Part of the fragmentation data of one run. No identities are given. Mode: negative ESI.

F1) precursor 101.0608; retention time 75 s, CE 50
- 100.9259:9
- 100.9334:7
- 100.9463:23
- 101.0608:100

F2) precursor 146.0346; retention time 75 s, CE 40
- 56.0206:6
- 61.9884:60
- 66.0099:100
- 80.9886:6
- 92.0131:12
- 93.0212:7
- 118.0163:20
- 119.0241:25
- 146.0363:89

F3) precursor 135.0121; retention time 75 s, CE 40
- 66.0098:58
- 79.9574:58
- 93.0207:30
- 99.9259:100
- 108.0315:37
- 135.0119:19

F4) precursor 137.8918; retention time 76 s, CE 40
- 71.0512:4
- 82.0044:4
- 100.0980:4
- 137.8918:100

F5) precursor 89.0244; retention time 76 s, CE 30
- 54.0141:6
- 89.0245:100

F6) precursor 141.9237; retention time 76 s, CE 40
- 53.9379:3
- 59.0138:33
- 60.0171:29
- 99.9258:37
- 141.9237:100

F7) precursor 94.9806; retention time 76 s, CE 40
- 76.9700:100
- 94.9806:83

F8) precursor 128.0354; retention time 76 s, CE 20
- 57.9757:8
- 85.9352:4
- 99.9945:6
- 101.0069:17
- 128.0353:100

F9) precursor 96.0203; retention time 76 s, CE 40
- 91.9192:2
- 96.0204:100

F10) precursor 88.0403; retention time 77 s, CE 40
- 53.8059:10
- 71.0971:13
- 88.0404:100

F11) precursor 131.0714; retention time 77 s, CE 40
- 85.0660:39
- 131.0716:100

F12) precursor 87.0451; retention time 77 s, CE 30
- 82.4808:14
- 87.0451:100

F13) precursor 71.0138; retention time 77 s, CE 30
- 56.6094:22
- 71.0140:100

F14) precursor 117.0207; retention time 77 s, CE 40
- 99.9258:100
- 117.0208:12

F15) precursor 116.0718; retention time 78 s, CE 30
- 99.9258:100
- 116.0719:46

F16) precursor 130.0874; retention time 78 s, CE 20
- 78.4269:3
- 130.0875:100

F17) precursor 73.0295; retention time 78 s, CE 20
- 50.9292:100
- 62.9795:88

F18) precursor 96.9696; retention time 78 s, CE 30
- 73.8962:19
- 78.9590:100
- 96.9697:50

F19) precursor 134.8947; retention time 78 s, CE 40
- 66.0098:2
- 93.0208:1
- 99.9259:4
- 134.8948:100

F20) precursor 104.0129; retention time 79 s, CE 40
- 50.5281:5
- 71.5918:6
- 104.0128:100

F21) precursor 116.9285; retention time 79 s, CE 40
- 90.0096:18
- 100.9259:100

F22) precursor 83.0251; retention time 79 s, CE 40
- 65.2229:9
- 69.7465:9
- 83.0252:100

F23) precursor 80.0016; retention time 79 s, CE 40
- 58.9820:4
- 71.4654:3
- 80.0016:100

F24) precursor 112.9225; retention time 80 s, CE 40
- 68.9957:100
- 112.9227:14

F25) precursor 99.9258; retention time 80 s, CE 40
- 58.2651:3
- 66.0864:3
- 87.8016:3
- 99.9258:100

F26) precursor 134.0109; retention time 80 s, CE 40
- 66.0096:59
- 80.9651:70
- 92.0250:16
- 93.0207:6
- 94.9292:6
- 99.9251:30
- 106.0283:8
- 107.0237:27
- 107.0362:59
- 134.0112:100

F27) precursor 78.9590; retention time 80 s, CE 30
- 61.3819:23
- 62.2203:20
- 72.6047:19
- 78.9592:100

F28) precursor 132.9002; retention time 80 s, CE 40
- 97.9311:4
- 132.9002:100

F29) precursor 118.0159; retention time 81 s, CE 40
- 66.0098:6
- 90.0100:23
- 100.9260:100
- 118.0159:63

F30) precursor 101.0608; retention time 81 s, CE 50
- 55.9957:3
- 101.0609:100

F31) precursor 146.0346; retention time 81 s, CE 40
- 61.9884:63
- 66.0097:100
- 92.0127:13
- 93.0207:10
- 118.0165:21
- 119.0241:26
- 146.0363:74

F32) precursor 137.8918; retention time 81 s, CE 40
- 100.9260:6
- 108.0221:6
- 137.8918:100

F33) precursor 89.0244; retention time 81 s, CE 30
- 89.0245:100

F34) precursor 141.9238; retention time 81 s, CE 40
- 58.9397:3
- 59.0139:28
- 60.0172:33
- 99.9259:43
- 141.9238:100

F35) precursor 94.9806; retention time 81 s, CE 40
- 76.9701:100
- 94.9806:80

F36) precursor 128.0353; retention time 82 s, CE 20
- 65.8994:4
- 101.0069:13
- 128.0356:100

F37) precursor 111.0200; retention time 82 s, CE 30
- 72.4768:11
- 76.7599:12
- 82.6324:12
- 111.0203:100

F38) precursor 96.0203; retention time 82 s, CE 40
- 96.0093:14
- 96.0203:100

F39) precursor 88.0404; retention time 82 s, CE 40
- 56.1810:16
- 88.0404:100

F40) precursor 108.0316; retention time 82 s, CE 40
- 66.0097:90
- 108.0317:100

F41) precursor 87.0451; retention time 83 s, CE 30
- 72.1254:15
- 82.2344:12
- 87.0452:100

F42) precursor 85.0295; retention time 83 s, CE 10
- 77.0148:11
- 85.0295:100

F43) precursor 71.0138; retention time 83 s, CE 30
- 67.8463:35
- 71.0138:100

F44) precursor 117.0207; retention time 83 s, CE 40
- 99.9258:100
- 117.0206:13

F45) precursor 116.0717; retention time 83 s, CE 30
- 99.9260:100
- 116.0719:39

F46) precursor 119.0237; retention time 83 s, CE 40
- 61.9886:30
- 66.0097:95
- 76.9701:100
- 81.0263:8
- 92.0131:23
- 93.0211:23
- 94.9807:24
- 101.9238:92

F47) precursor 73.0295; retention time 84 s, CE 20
- 55.7571:90
- 57.1768:93
- 64.5959:88
- 68.8262:100
- 71.0519:89

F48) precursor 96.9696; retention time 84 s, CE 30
- 65.9500:18
- 78.9589:100
- 96.9698:70

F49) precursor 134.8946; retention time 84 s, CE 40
- 65.0145:1
- 66.0098:2
- 92.0254:24
- 99.9258:4
- 134.8946:100

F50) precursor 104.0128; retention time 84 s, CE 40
- 74.3000:6
- 74.6307:5
- 104.0127:100

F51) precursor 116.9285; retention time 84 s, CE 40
- 90.0100:8
- 100.9259:100

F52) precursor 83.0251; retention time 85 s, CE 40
- 67.2220:7
- 67.3877:6
- 75.7498:6
- 83.0250:100

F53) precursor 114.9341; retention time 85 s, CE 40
- 84.9386:5
- 86.9545:1
- 97.9314:21
- 99.9260:4
- 114.9342:100

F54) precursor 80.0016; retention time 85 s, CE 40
- 80.0016:100

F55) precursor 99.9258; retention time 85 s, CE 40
- 65.3484:3
- 69.0433:3
- 99.9259:100

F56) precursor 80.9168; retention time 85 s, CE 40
- 80.9169:100
- 81.0051:7

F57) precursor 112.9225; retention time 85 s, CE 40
- 68.9958:100
- 112.9229:14

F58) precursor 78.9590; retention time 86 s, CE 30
- 50.3264:20
- 50.6629:19
- 61.4838:21
- 78.9591:100

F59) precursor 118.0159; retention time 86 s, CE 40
- 66.0098:7
- 74.0246:5
- 90.0098:17
- 100.9259:100
- 118.0157:53

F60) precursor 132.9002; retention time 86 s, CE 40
- 53.9929:3
- 66.0101:4
- 132.9002:100

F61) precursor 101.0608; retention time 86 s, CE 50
- 59.0140:6
- 101.0609:100

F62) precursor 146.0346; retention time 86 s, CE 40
- 61.9884:61
- 66.0098:100
- 92.0132:8
- 118.0161:24
- 119.0240:29
- 146.0364:74

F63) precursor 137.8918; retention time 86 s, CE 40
- 50.7782:5
- 53.7644:5
- 54.3868:5
- 72.4682:5
- 126.6522:5
- 137.8919:100

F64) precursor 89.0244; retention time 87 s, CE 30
- 67.6152:7
- 89.0243:100

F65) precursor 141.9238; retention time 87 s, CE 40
- 59.0138:26
- 60.0172:26
- 99.9259:35
- 129.9866:3
- 138.8775:3
- 141.9238:100

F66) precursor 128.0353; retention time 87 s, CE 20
- 73.8746:4
- 76.9170:5
- 128.0354:100

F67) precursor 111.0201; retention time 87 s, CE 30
- 52.9073:13
- 68.0257:17
- 111.0204:100

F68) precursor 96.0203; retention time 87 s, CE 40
- 89.4895:2
- 96.0203:100

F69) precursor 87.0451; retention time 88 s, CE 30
- 66.8686:3
- 87.0452:100

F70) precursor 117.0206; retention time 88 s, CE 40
- 99.9258:100
- 117.0205:13

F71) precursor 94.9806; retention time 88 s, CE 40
- 76.9701:100
- 94.9805:91

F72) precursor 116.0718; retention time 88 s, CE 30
- 99.9258:100
- 116.0716:37

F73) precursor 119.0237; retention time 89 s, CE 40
- 60.9752:9
- 61.9886:34
- 66.0098:100
- 76.9701:97
- 79.9365:8
- 92.0130:21
- 92.0249:11
- 93.0209:27
- 94.9808:31
- 99.9260:12
- 101.9238:99

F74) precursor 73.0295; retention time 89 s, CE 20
- 61.0216:98
- 68.5371:100

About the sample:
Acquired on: Thermo Orbitrap Exploris 120
Run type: pooled QC
Sample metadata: material: Colon; chromatography: HILIC; Atlantis Premier BEH Z-HILIC Column (2.1 × 100 mm, 1.7 μm)
Data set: Metabolic Flux Analysis of Glycolysis and the Pentose Phosphate Pathway Using U-¹³C-Glucose Stable Isotope Tracing in WT type and TIGAR-knockout HIEC-6 cells
Repository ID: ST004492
